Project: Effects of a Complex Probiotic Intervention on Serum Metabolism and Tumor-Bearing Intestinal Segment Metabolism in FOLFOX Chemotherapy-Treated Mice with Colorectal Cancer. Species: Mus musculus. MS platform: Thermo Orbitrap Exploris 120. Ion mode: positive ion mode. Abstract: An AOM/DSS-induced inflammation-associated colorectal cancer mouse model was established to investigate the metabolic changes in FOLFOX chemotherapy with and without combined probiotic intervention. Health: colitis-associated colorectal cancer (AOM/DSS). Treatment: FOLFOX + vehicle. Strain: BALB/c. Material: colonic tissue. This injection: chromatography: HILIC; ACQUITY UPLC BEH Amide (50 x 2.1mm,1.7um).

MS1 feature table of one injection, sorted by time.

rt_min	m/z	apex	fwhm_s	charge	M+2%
3.12	227.223	1.2e5	19	-	-
3.12	292.854	1.1e5	9	-	-
3.12	149.023	1.0e5	13	-	-
3.12	477.881	9.9e4	9	-	-
3.12	208.156	9.4e4	19	-	-
3.12	561.721	9.2e4	5	-	-
3.12	517.693	9.1e4	5	-	-
3.14	274.151	4.6e5	3	-	-
3.14	176.128	2.1e5	5	-	-
3.14	140.093	9.4e4	15	-	-
3.14	242.158	9.1e4	15	-	-
3.15	131.101	5.4e5	17	-	-
3.15	216.868	4.3e5	15	-	-
3.15	143.081	2.5e5	9	-	-
3.15	185.998	2.3e5	4	-	-
3.15	100.075	2.0e5	13	-	-
3.16	160.200	8.2e5	3	-	-
3.16	123.088	8.0e5	3	-	-
3.16	83.120	5.7e5	3	-	-
3.16	195.881	5.2e5	14	-	-
3.16	120.011	2.0e5	6	-	-
3.16	212.852	1.5e5	16	-	-
3.16	149.042	1.4e5	6	-	-
3.16	88.021	1.3e5	6	-	-
3.16	218.866	9.8e4	14	-	-
3.16	212.139	9.0e4	8	-	-
3.17	131.118	8.8e5	6	1	-
3.17	177.087	1.3e5	4	-	-
3.18	146.081	4.5e5	4	-	-
3.18	259.140	2.2e5	5	-	-
3.18	127.050	2.2e5	12	-	-
3.18	114.091	1.3e5	10	-	-
3.18	186.112	1.3e5	4	-	-
3.18	296.833	1.3e5	9	-	-
3.18	261.852	1.1e5	10	-	-
3.19	160.097	9.1e5	7	1	-
3.19	162.899	4.6e5	19	-	-
3.19	117.102	2.9e5	14	-	-
3.19	196.097	2.9e5	3	-	-
3.19	285.119	2.8e5	2	-	-
3.19	111.055	2.0e5	16	-	-
3.19	317.819	2.0e5	9	-	-
3.19	302.218	1.3e5	4	-	-
3.19	165.102	1.3e5	14	-	-
3.19	379.904	1.0e5	10	-	-
3.21	245.106	1.3e6	3	-	-
3.21	184.090	2.8e5	4	-	-
3.21	282.839	2.6e5	9	-	-
3.21	283.062	2.6e5	3	-	-
3.21	195.076	1.8e5	4	-	-
3.21	125.071	1.5e5	14	-	-
3.21	458.932	1.3e5	11	-	-
3.21	226.129	1.2e5	4	-	-
3.21	128.143	1.0e5	10	-	-
3.21	155.081	9.1e4	10	-	-
3.22	74.096	1.2e6	16	1	-
3.22	104.070	9.7e5	5	-	-
3.22	127.123	6.9e5	17	1	-
3.22	129.113	4.7e5	17	-	-
3.22	120.065	2.8e5	4	-	-
3.22	240.866	1.7e5	9	-	-
3.22	141.913	1.6e5	17	-	-
3.22	194.117	1.4e5	11	-	-
3.22	84.064	1.0e5	14	-	-
3.23	75.055	1.0e6	15	-	-
3.23	159.168	6.3e5	21	-	-
3.23	88.112	4.2e5	15	-	-
3.23	172.071	3.7e5	4	-	-
3.23	360.955	2.9e5	10	1	26
3.23	199.119	2.3e5	6	-	-
3.23	179.118	2.3e5	17	-	-
3.23	207.097	1.6e5	4	-	-
3.23	89.034	1.5e5	11	-	-
3.23	160.108	1.5e5	7	-	-
3.23	516.314	1.2e5	3	-	-
3.23	157.097	1.1e5	12	-	-
3.23	164.037	1.1e5	9	-	-
3.23	156.113	1.1e5	16	-	-
3.23	158.154	1.0e5	16	-	-
3.24	109.076	6.9e5	7	-	-
3.24	97.076	6.7e5	17	-	-
3.24	230.186	4.3e5	6	1	-
3.24	106.086	2.4e5	11	-	-
3.24	148.060	1.9e5	10	-	-
3.24	179.907	1.8e5	9	-	-
3.24	216.123	1.6e5	3	-	-
3.24	89.071	1.6e5	15	-	-
3.24	182.081	1.5e5	11	-	-
3.24	245.160	1.4e5	4	-	-
3.24	167.081	9.9e4	15	-	-
3.24	297.130	9.6e4	8	-	-
3.24	266.055	9.3e4	4	-	-
3.24	279.120	9.1e4	7	-	-
3.24	383.791	9.1e4	9	-	-
3.25	144.982	5.4e5	11	-	-
3.25	315.177	2.3e5	4	-	-
3.25	320.163	1.6e5	3	-	-
3.25	184.003	9.7e4	7	-	-
3.25	276.195	9.0e4	10	-	-
3.27	147.076	7.6e5	5	-	-
